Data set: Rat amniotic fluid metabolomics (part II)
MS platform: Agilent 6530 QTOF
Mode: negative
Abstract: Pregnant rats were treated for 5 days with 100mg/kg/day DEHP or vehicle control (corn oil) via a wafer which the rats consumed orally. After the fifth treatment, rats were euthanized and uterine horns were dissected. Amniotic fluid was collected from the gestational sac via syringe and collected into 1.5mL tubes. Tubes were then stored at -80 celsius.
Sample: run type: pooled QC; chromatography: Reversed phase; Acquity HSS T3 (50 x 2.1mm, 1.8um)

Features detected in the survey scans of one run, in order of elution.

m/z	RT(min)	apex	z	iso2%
435.384	23.68	1.6e3	-	-
782.534	23.69	5.1e3	1	26
657.495	23.69	3.3e3	1	-
742.539	23.69	3.1e3	1	-
806.530	23.69	1.8e3	-	-
861.583	23.70	8.0e3	-	-
875.509	23.70	7.4e3	1	19
701.500	23.70	6.7e3	1	-
831.499	23.70	4.2e3	1	-
727.514	23.70	1.7e3	1	-
842.557	23.70	1.6e3	-	-
896.592	23.71	8.7e3	1	40
974.604	23.71	4.4e3	1	-
881.525	23.71	4.2e3	1	-
862.571	23.71	4.2e3	-	-
803.512	23.71	3.2e3	1	44
351.326	23.71	2.4e3	-	-
790.540	23.72	7.2e3	1	21
944.502	23.72	1.9e3	1	-
766.544	23.72	8.0e3	1	19
621.438	23.73	9.9e3	1	-
659.384	23.73	4.0e3	1	47
611.409	23.73	3.9e3	1	34
750.531	23.74	8.0e3	1	49
684.407	23.74	6.9e3	-	-
818.553	23.74	6.0e3	1	19
579.447	23.74	5.9e3	1	14
714.551	23.74	3.5e3	1	-
765.574	23.74	3.1e3	-	-
698.388	23.74	2.3e3	1	-
750.528	23.75	8.4e3	1	46
846.512	23.75	2.3e3	1	-
695.504	23.75	1.9e3	1	-
595.491	23.75	1.8e3	-	-
688.445	23.75	1.6e3	-	-
748.519	23.76	4.1e3	1	-
691.473	23.76	3.5e3	1	65
649.358	23.76	1.9e3	1	76
704.454	23.76	1.8e3	-	-
721.549	23.77	5.3e3	1	-
862.553	23.77	3.2e3	-	-
894.582	23.77	1.6e3	-	-
439.380	23.79	5.9e3	1	-
819.512	23.79	2.1e3	1	-
801.539	23.80	1.1e4	1	16
863.517	23.80	4.9e3	1	22
822.531	23.80	4.0e3	1	-
931.500	23.80	2.9e3	1	17
763.561	23.81	5.2e3	1	-
363.328	23.81	4.8e3	1	-
869.528	23.81	3.0e3	-	-
792.543	23.81	2.5e3	1	-
685.412	23.81	2.5e3	-	-
771.566	23.82	8.2e3	1	16
134.887	23.82	3.4e3	-	-
389.341	23.82	1.5e3	-	-
423.227	23.83	4.5e3	-	-
119.908	23.83	3.4e3	-	-
325.309	23.83	2.1e3	-	-
839.548	23.83	2.0e3	1	-
115.921	23.83	1.6e3	-	-
99.927	23.83	1.5e3	-	-
163.899	23.84	3.5e3	-	-
529.426	23.85	3.0e3	1	-
866.516	23.85	2.8e3	1	22
132.942	23.85	2.6e3	-	-
788.511	23.85	2.2e3	1	-
362.945	23.85	1.7e3	-	-
556.448	23.86	1.8e3	-	-
554.479	23.87	7.3e3	-	-
555.457	23.87	4.8e3	-	-
698.557	23.87	1.8e3	1	-
640.420	23.87	1.7e3	-	-
828.527	23.87	1.5e3	1	-
812.551	23.88	5.0e3	-	-
842.519	23.88	7.2e3	1	-
377.341	23.88	3.2e3	-	-
910.507	23.88	2.3e3	-	-
764.504	23.89	6.2e3	1	-
904.489	23.89	2.7e3	1	-
972.475	23.89	2.0e3	1	-
551.468	23.89	1.7e3	1	-
248.965	23.90	2.4e3	-	-
203.972	23.90	1.7e3	-	-
310.931	23.90	1.6e3	-	-
304.913	23.90	1.5e3	-	-
848.546	23.91	5.6e3	1	19
227.201	23.91	1.8e3	-	-
115.956	23.91	1.7e3	-	-
351.326	23.91	1.5e3	-	-
445.366	23.91	1.5e3	-	-
283.264	23.92	5.6e3	-	-
146.924	23.92	3.9e3	-	-
136.893	23.92	3.8e3	-	-
481.333	23.92	3.1e3	-	-
138.894	23.92	2.0e3	-	-
489.215	23.92	1.9e3	-	-
533.457	23.92	1.9e3	-	-
171.138	23.92	1.5e3	-	-
325.184	23.93	8.9e3	1	9
255.233	23.93	7.6e3	1	-
759.566	23.93	6.1e3	1	-
555.444	23.93	4.2e3	-	-
693.487	23.93	4.2e3	1	48
766.537	23.93	2.8e3	-	-
419.352	23.93	2.0e3	-	-
827.554	23.93	1.9e3	1	-
207.924	23.93	1.8e3	-	-
483.330	23.93	1.6e3	1	-
207.836	23.93	1.5e3	-	-
134.884	23.94	2.8e3	-	-
102.937	23.94	2.5e3	-	-
132.869	23.94	2.4e3	-	-
162.839	23.94	1.7e3	-	-
160.842	23.94	1.5e3	-	-
814.518	23.95	3.7e3	-	-
816.541	23.95	3.0e3	-	-
102.934	23.95	2.3e3	-	-
960.521	23.95	1.5e3	1	-
217.952	23.96	9.7e3	1	-
892.533	23.96	4.0e3	1	-
954.512	23.96	2.1e3	1	25
428.187	23.96	2.1e3	-	-
619.289	23.97	5.8e3	-	-
173.959	23.97	3.3e3	-	-
686.421	23.97	2.3e3	-	-
159.948	23.97	2.2e3	-	-
231.931	23.97	2.0e3	-	-
379.268	23.97	1.9e3	-	-
491.360	23.98	5.4e3	1	-
868.530	23.98	4.8e3	1	-
790.521	23.98	4.3e3	1	-
595.290	23.98	2.7e3	-	-
930.507	23.98	2.0e3	1	-
877.525	23.98	6.5e3	1	-
770.578	23.98	4.0e3	-	-
883.537	23.98	3.7e3	1	-
729.529	23.98	2.6e3	-	-
945.510	23.98	2.5e3	1	-
805.529	23.98	2.2e3	-	-
807.523	23.98	1.6e3	1	-
794.566	23.98	1.4e3	-	-
833.513	23.99	4.2e3	1	-
820.566	23.99	1.6e3	1	-
687.544	24.03	2.4e3	1	-
736.494	24.04	3.7e3	-	-
786.509	24.04	1.9e3	1	-
661.395	24.05	3.7e3	1	34
874.558	24.05	2.9e3	1	27
703.514	24.06	7.3e3	1	-
814.522	24.06	3.6e3	-	-
892.531	24.06	3.5e3	1	-
746.577	24.06	2.7e3	-	-
817.556	24.06	2.7e3	-	-
501.273	24.06	2.1e3	1	-
945.510	24.06	1.9e3	-	-
353.343	24.07	8.8e3	1	-
705.529	24.07	3.2e3	1	-
600.519	24.07	2.6e3	1	-
712.496	24.07	2.2e3	1	22
954.501	24.07	1.8e3	1	-
526.294	24.07	1.7e3	-	-
679.511	24.07	1.5e3	-	-
812.544	24.08	5.6e3	1	-
791.530	24.08	2.1e3	-	-
762.509	24.08	7.5e3	1	-
868.532	24.08	4.0e3	1	-
555.440	24.08	1.7e3	-	-
612.528	24.08	1.7e3	1	-
598.505	24.09	3.1e3	1	-
379.268	24.09	2.8e3	-	-
159.948	24.09	2.7e3	-	-
620.292	24.09	1.9e3	1	-
559.472	24.10	9.7e3	1	-
918.547	24.10	6.0e3	1	16
558.464	24.10	5.5e3	-	-
840.532	24.10	4.7e3	1	55
790.531	24.10	4.3e3	-	-
980.517	24.10	2.4e3	1	-
936.511	24.10	2.0e3	1	23
531.441	24.10	1.6e3	-	-
568.494	24.11	1.0e4	1	-
391.289	24.11	2.4e3	1	-
231.931	24.11	2.4e3	-	-
407.314	24.11	2.2e3	1	-
512.281	24.11	2.1e3	-	-
758.578	24.11	2.1e3	1	25
856.538	24.11	1.7e3	-	-
311.169	24.11	1.7e3	-	-
487.257	24.11	1.5e3	1	-
173.926	24.12	6.8e3	-	-
391.354	24.12	2.6e3	1	-
778.518	24.12	1.5e3	1	-
685.527	24.13	3.2e3	1	-
819.540	24.13	2.2e3	1	-
203.973	24.13	1.6e3	-	-
894.548	24.13	1.1e4	1	16
816.535	24.13	9.4e3	1	-
956.519	24.14	3.7e3	1	27
931.723	24.14	2.3e3	-	-
